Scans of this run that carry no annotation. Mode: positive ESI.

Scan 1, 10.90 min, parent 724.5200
117.0903 ... 100 / 233.1728 ... 48 / 389.2562 ... 70 / 409.2657 ... 74 / 438.2885 ... 57 / 438.7924 ... 65 / 447.3001 ... 45 / 467.3052 ... 93 / 467.8190 ... 93 / 496.3270 ... 47 / 506.3423 ... 42 / 554.3701 ... 50 / 563.3845 ... 56 / 583.8945 ... 44 / 621.4167 ... 55 / 679.4545 ... 56 / 721.4604 ... 62.

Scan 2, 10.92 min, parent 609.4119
107.9641 ... 8 / 190.9034 ... 12 / 310.3104 ... 8 / 389.2517 ... 7 / 409.2672 ... 6 / 505.3383 ... 6 / 609.4142 ... 100.

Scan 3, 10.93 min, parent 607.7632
107.9657 ... 100 / 117.0924 ... 60 / 175.1351 ... 49 / 186.1256 ... 55 / 313.2015 ... 45 / 389.2552 ... 66 / 447.2996 ... 53 / 563.3832 ... 78 / 604.4180 ... 60 / 605.4173 ... 50.

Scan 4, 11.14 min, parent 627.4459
90.9771 ... 100 / 107.9673 ... 49 / 158.9664 ... 85 / 163.0008 ... 51 / 190.8993 ... 50 / 233.1747 ... 64 / 284.8162 ... 50 / 342.2207 ... 50 / 389.2535 ... 55 / 409.2737 ... 57 / 438.2849 ... 68 / 447.2904 ... 59 / 505.3362 ... 71 / 563.3743 ... 76 / 621.4167 ... 69 / 624.0345 ... 83.

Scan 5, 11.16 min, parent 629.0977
90.9760 ... 6 / 158.9653 ... 9 / 186.1238 ... 4 / 190.9047 ... 5 / 226.9514 ... 5 / 351.2297 ... 4 / 355.0721 ... 5 / 356.0688 ... 4 / 371.2372 ... 5 / 380.2507 ... 6 / 389.2511 ... 4 / 409.2624 ... 5 / 447.3066 ... 6 / 467.3081 ... 6 / 505.3367 ... 4 / 563.3690 ... 4 / 621.4287 ... 5 / 629.0966 ... 100.

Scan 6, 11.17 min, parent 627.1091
158.9645 ... 54 / 175.1332 ... 64 / 331.2125 ... 46 / 351.2245 ... 49 / 355.0680 ... 44 / 380.2493 ... 64 / 409.2691 ... 63 / 438.2867 ... 73 / 447.2884 ... 90 / 467.3134 ... 42 / 487.3293 ... 41 / 496.3336 ... 43 / 505.3328 ... 55 / 525.3488 ... 88 / 563.3875 ... 57 / 621.4161 ... 93 / 624.0314 ... 100 / 624.9326 ... 41.

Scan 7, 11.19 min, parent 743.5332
87.0437 ... 60 / 90.9759 ... 83 / 117.0922 ... 100 / 158.9637 ... 58 / 186.1248 ... 63 / 380.2419 ... 56 / 409.2693 ... 57 / 429.2809 ... 67 / 438.2952 ... 81 / 438.7935 ... 67 / 447.2903 ... 67 / 467.8174 ... 69 / 496.3283 ... 64 / 563.3783 ... 92 / 612.4177 ... 54 / 612.9117 ... 56 / 679.4589 ... 59 / 737.5024 ... 64.

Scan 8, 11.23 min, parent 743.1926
107.9667 ... 35 / 175.1358 ... 41 / 233.1739 ... 36 / 342.2201 ... 48 / 380.2454 ... 55 / 389.2572 ... 40 / 447.2946 ... 73 / 448.3135 ... 36 / 467.3051 ... 49 / 496.3317 ... 62 / 505.3307 ... 58 / 554.8734 ... 46 / 563.3790 ... 44 / 583.9008 ... 35 / 612.9290 ... 36 / 621.4164 ... 48 / 679.4554 ... 100 / 737.5084 ... 69.

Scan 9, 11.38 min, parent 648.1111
90.9754 ... 7 / 107.9670 ... 5 / 115.0761 ... 4 / 117.0912 ... 9 / 158.9661 ... 9 / 162.9974 ... 7 / 226.9509 ... 5 / 322.2031 ... 4 / 389.2520 ... 6 / 409.2703 ... 7 / 438.2927 ... 9 / 447.2988 ... 10 / 496.3369 ... 4 / 505.3326 ... 8 / 525.8593 ... 4 / 563.3784 ... 7 / 621.4189 ... 6 / 648.1075 ... 100.

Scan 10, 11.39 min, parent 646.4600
158.9647 ... 69 / 233.1760 ... 69 / 371.2352 ... 79 / 380.2446 ... 81 / 389.2521 ... 92 / 438.2911 ... 100 / 447.2943 ... 65 / 467.3065 ... 71 / 505.3355 ... 90 / 621.4288 ... 96.

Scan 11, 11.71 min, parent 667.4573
87.0427 ... 4 / 90.9746 ... 6 / 117.0910 ... 7 / 158.9644 ... 20 / 175.1359 ... 4 / 226.9520 ... 20 / 389.2486 ... 5 / 409.2685 ... 6 / 438.2881 ... 8 / 447.2913 ... 7 / 467.3089 ... 4 / 496.3318 ... 6 / 505.3284 ... 7 / 506.3322 ... 5 / 554.3734 ... 6 / 563.3806 ... 7 / 621.4185 ... 4 / 667.4557 ... 100.

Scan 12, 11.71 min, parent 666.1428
87.0445 ... 22 / 90.9755 ... 29 / 117.0897 ... 15 / 157.1065 ... 15 / 158.9640 ... 69 / 162.9961 ... 17 / 175.1324 ... 27 / 186.1220 ... 16 / 226.9528 ... 100 / 331.2126 ... 29 / 380.2446 ... 17 / 409.2696 ... 22 / 447.2919 ... 28 / 467.3142 ... 16 / 505.3369 ... 29 / 563.3795 ... 24 / 621.4183 ... 20 / 663.4404 ... 37.

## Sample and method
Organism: Rattus norvegicus
Instrument: impact
Method: C18 reversed-phase UHPLC, positive mode, Bruker maXis Impact
Material: cecal content
Accession: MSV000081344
